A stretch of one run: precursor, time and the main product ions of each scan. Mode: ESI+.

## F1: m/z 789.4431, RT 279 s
minor (≤ 15 %): m/z 789.5653, 789.6232
dominant (> 50 %): m/z 789.4418

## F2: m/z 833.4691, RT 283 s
dominant (> 50 %): m/z 833.4682

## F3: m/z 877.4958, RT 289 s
minor (≤ 15 %): m/z 877.7056
dominant (> 50 %): m/z 877.4938

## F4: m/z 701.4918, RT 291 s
minor (≤ 15 %): m/z 701.5948, 701.6432
dominant (> 50 %): m/z 701.4908

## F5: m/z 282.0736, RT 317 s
minor (≤ 15 %): m/z 210.1487, 236.1238
intermediate (15–50 %): m/z 282.0750
dominant (> 50 %): m/z 218.1119

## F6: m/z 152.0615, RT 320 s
minor (≤ 15 %): m/z 103.0539, 127.0542, 145.0645, 146.0678, 150.0461
dominant (> 50 %): m/z 152.0616

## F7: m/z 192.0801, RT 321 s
minor (≤ 15 %): m/z 145.0648, 174.0896, 187.0441
intermediate (15–50 %): m/z 169.0640
dominant (> 50 %): m/z 192.0805

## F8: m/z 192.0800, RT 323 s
minor (≤ 15 %): m/z 164.0787, 174.0886, 178.0379, 187.0426
intermediate (15–50 %): m/z 169.0640
dominant (> 50 %): m/z 192.0805

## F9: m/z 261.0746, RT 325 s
minor (≤ 15 %): m/z 69.0331, 95.0486, 113.0592, 145.0644, 167.0332, 173.0590, 175.0383, 187.0748, 197.0587, 199.0750, 201.0540, 243.0647, 243.1376
intermediate (15–50 %): m/z 203.0332, 215.0695
dominant (> 50 %): m/z 149.0228, 261.0729

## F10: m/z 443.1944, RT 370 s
minor (≤ 15 %): m/z 51.9157, 62.8895, 66.0689, 71.0829, 120.9712, 123.0410, 133.1007, 137.0561, 139.9847, 153.0900, 155.0679, 165.1143, 172.9205, 197.0770, 215.1435, 217.1033, 217.2563, 239.0687, 241.0757, 251.0555, 252.9852, 253.8761, 255.1185, 277.3305, 282.0987, 313.0681, 313.1596, 325.0728, 391.0843, 411.0346, 425.0257, 431.9944
intermediate (15–50 %): m/z 355.1345, 383.2028
dominant (> 50 %): m/z 259.0842, 277.0949

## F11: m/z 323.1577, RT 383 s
minor (≤ 15 %): m/z 133.1002, 135.0793, 135.1165, 136.0726, 137.0580, 137.0955, 145.0998, 151.0740, 165.0899, 179.1053, 183.0987, 193.0841, 195.1004, 198.0733, 219.1354, 235.1304, 259.1678, 261.1814, 263.0692, 263.1247, 263.1634, 265.1405, 277.0873, 277.1415, 277.1783, 279.1553, 287.1647, 287.9993, 291.1202, 291.1543, 297.1365, 305.0759, 305.1060
intermediate (15–50 %): m/z 166.0830, 305.1706
dominant (> 50 %): m/z 180.0624

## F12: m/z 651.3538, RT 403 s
minor (≤ 15 %): m/z 50.0144, 67.0159, 89.8773, 90.9104, 90.9996, 121.1171, 165.9960, 184.0729, 260.7694, 321.3463, 341.9074, 345.6776, 446.2679, 472.7292, 585.4789, 632.4519
dominant (> 50 %): m/z 651.3585

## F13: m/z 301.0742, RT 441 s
minor (≤ 15 %): m/z 109.1003, 125.0951, 161.0951, 188.0158, 189.0898, 199.1103, 213.1267, 215.1418, 240.2312, 241.0490, 241.0852, 241.1207, 241.1587, 255.1361, 255.1743, 259.1323, 269.0798, 269.1484, 273.0541, 283.0755, 283.1312, 283.1676, 283.2047, 290.0146
dominant (> 50 %): m/z 301.0733

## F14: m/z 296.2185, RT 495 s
minor (≤ 15 %): m/z 59.9275, 63.0525, 109.1008, 123.9044, 144.0223, 220.9349, 224.1469, 225.1594, 226.1625, 264.1940, 268.2086, 270.2178, 275.7890, 278.1811, 278.2170, 290.0653
dominant (> 50 %): m/z 296.2214

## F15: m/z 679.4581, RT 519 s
dominant (> 50 %): m/z 679.4578

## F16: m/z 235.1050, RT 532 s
minor (≤ 15 %): m/z 152.0418
intermediate (15–50 %): m/z 111.0532
dominant (> 50 %): m/z 151.0385, 235.1054

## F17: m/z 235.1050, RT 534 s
intermediate (15–50 %): m/z 111.0531, 151.0385
dominant (> 50 %): m/z 235.1052

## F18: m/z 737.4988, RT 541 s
dominant (> 50 %): m/z 737.4985

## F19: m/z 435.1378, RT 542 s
minor (≤ 15 %): m/z 81.0700, 109.1006, 112.1115, 123.0799, 243.0466, 257.0626, 369.0795, 371.1003, 375.2502, 389.1065, 394.1107, 435.1357
dominant (> 50 %): m/z 407.1172, 412.1223, 430.1332

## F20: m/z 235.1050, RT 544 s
minor (≤ 15 %): m/z 217.1579, 217.1940
intermediate (15–50 %): m/z 111.0530, 151.0383
dominant (> 50 %): m/z 235.1052

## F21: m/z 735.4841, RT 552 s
minor (≤ 15 %): m/z 125.8783
dominant (> 50 %): m/z 735.4839

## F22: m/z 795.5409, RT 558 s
dominant (> 50 %): m/z 795.5402

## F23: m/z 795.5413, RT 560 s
dominant (> 50 %): m/z 795.5407

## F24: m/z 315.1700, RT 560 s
minor (≤ 15 %): m/z 114.9608, 115.9671, 153.1018, 171.0888, 181.0862, 186.1642, 283.1135, 297.3335
dominant (> 50 %): m/z 154.1079, 170.0850, 315.1697

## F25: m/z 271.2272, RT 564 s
intermediate (15–50 %): m/z 81.0699, 85.0648, 107.0852, 133.1011, 135.1166, 147.0802, 159.1167, 169.1006, 171.1172, 185.1319, 189.1272, 197.1325, 199.1465, 201.0919, 201.1282, 215.1068, 215.1432, 225.1281, 243.1024, 243.1390, 251.0497, 253.0872, 253.1222
dominant (> 50 %): m/z 95.0854, 109.1009, 147.1166, 161.0965, 211.1114, 211.1488, 225.1642, 229.1227, 229.1588, 243.1724, 243.2105, 253.1584, 253.1950

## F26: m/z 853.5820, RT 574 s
minor (≤ 15 %): m/z 853.7205, 853.7856
dominant (> 50 %): m/z 853.5814

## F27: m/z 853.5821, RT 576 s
minor (≤ 15 %): m/z 853.7198, 853.7855
dominant (> 50 %): m/z 853.5814

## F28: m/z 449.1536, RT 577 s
minor (≤ 15 %): m/z 107.0851, 229.0309, 285.0933, 381.0821, 383.0969, 401.1062, 408.1250
intermediate (15–50 %): m/z 403.1214, 426.1379, 444.1489
dominant (> 50 %): m/z 421.1326

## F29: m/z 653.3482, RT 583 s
minor (≤ 15 %): m/z 68.0747, 109.0999, 125.0950, 126.9904, 148.1063, 185.0751, 195.0984, 203.1250, 211.0928, 227.1250, 252.2849, 256.9005, 282.9858, 283.2088, 295.7836, 298.9011, 416.7108, 578.5697, 639.7156, 645.0067
intermediate (15–50 %): m/z 225.1089
dominant (> 50 %): m/z 184.0724, 451.2280, 465.2440, 653.3449

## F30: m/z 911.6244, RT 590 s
dominant (> 50 %): m/z 911.6234

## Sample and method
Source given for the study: environmental samples
Mass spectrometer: LTQ Orbitrap Elite
Study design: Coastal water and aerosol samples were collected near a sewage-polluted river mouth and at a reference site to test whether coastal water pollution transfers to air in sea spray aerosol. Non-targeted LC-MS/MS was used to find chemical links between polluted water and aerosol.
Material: sea spray aerosol on filter
Dataset: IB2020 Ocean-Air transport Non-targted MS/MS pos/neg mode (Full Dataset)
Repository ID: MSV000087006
